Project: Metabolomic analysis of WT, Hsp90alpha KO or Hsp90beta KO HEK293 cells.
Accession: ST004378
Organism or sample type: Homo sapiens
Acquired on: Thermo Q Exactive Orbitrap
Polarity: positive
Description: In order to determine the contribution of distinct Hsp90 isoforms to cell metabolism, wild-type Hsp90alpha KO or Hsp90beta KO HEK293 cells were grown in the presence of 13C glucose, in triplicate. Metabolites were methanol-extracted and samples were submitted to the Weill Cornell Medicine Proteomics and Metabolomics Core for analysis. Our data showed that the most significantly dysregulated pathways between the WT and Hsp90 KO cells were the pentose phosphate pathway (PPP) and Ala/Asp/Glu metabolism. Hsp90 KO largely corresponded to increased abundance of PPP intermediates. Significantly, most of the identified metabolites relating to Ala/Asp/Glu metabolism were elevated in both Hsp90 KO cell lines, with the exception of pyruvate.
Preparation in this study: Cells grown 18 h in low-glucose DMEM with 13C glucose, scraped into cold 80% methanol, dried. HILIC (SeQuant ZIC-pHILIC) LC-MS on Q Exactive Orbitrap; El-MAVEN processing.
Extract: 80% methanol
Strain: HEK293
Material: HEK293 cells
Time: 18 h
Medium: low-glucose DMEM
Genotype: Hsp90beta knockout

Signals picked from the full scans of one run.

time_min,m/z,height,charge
12.62,284.082,9.0e4,-
12.62,184.082,4.1e4,-
12.62,355.091,3.4e4,-
12.62,115.049,3.4e4,-
12.65,278.063,7.5e4,-
12.65,121.069,3.2e4,-
12.65,100.039,3.1e4,-
12.65,206.066,3.1e4,-
12.65,247.040,2.8e4,-
12.67,239.139,6.2e4,-
12.69,267.057,2.1e5,-
12.69,460.824,1.5e5,-
12.69,261.037,1.0e5,-
12.69,432.104,3.0e4,-
12.71,289.039,1.6e5,-
12.71,145.097,7.5e4,-
12.71,322.070,5.0e4,-
12.73,128.071,1.7e5,-
12.73,560.949,3.9e4,-
12.73,184.065,3.5e4,-
12.73,263.043,2.7e4,-
12.73,289.114,2.6e4,-
12.73,110.071,2.6e4,-
12.77,265.056,1.5e5,-
12.77,430.861,1.1e5,-
12.77,358.876,6.6e4,-
12.77,276.047,3.4e4,-
12.79,240.925,1.7e5,-
12.79,280.060,1.0e5,-
12.79,278.053,5.8e4,-
12.79,226.028,5.2e4,-
12.79,528.838,4.8e4,-
12.79,120.966,3.9e4,-
12.79,184.065,3.5e4,-
12.81,323.078,4.5e4,-
12.81,224.022,3.9e4,-
12.81,182.081,3.4e4,-
12.81,452.843,2.9e4,-
12.81,315.036,2.9e4,-
12.81,342.117,2.9e4,-
12.81,223.018,2.8e4,-
12.83,142.948,3.5e5,-
12.83,183.975,1.0e5,-
12.83,304.032,5.4e4,-
12.83,409.138,5.2e4,-
12.83,317.043,3.9e4,-
12.83,275.043,3.6e4,-
12.83,244.039,3.4e4,-
12.83,318.046,3.2e4,-
12.83,89.115,2.8e4,-
12.83,184.066,2.7e4,-
12.85,277.050,7.5e4,-
12.85,414.896,7.0e4,-
12.85,320.053,6.1e4,-
12.85,373.154,4.3e4,-
12.85,377.166,3.7e4,-
12.88,313.029,1.5e5,-
12.88,291.047,1.4e5,-
12.88,206.055,9.6e4,-
12.88,218.943,8.2e4,-
12.88,380.112,5.7e4,-
12.88,427.095,5.2e4,-
12.88,436.865,4.1e4,-
12.90,273.037,2.4e5,1
12.90,426.090,7.1e4,-
12.90,338.901,6.1e4,-
12.90,391.182,3.9e4,-
12.90,158.922,3.1e4,-
12.92,262.907,7.8e4,-
12.92,504.978,4.6e4,-
12.92,161.993,3.4e4,-
12.92,308.072,2.9e4,-
12.92,290.063,2.7e4,-
12.92,159.076,2.6e4,-
12.94,330.072,2.0e5,-
12.94,500.023,1.8e5,1
12.94,416.872,1.3e5,-
12.94,482.996,6.2e4,-
12.94,503.891,4.9e4,-
12.94,394.091,4.9e4,-
12.94,503.033,2.6e4,-
12.96,388.030,1.8e5,1
12.96,505.039,6.7e4,-
12.96,308.075,3.7e4,-
12.96,436.878,3.6e4,-
12.96,438.855,3.0e4,-
12.96,184.066,2.9e4,-
12.96,488.013,2.6e4,-
12.98,316.133,2.1e5,1
12.98,88.039,1.2e5,-
12.98,211.008,1.1e5,-
12.98,234.077,5.0e4,-
12.98,393.047,4.4e4,-
12.98,205.155,4.1e4,-
12.98,525.873,3.4e4,-
12.98,91.049,2.8e4,-
13.00,310.112,7.9e4,-
13.00,229.980,6.4e4,-
13.00,371.025,5.1e4,-
13.00,410.012,4.5e4,-
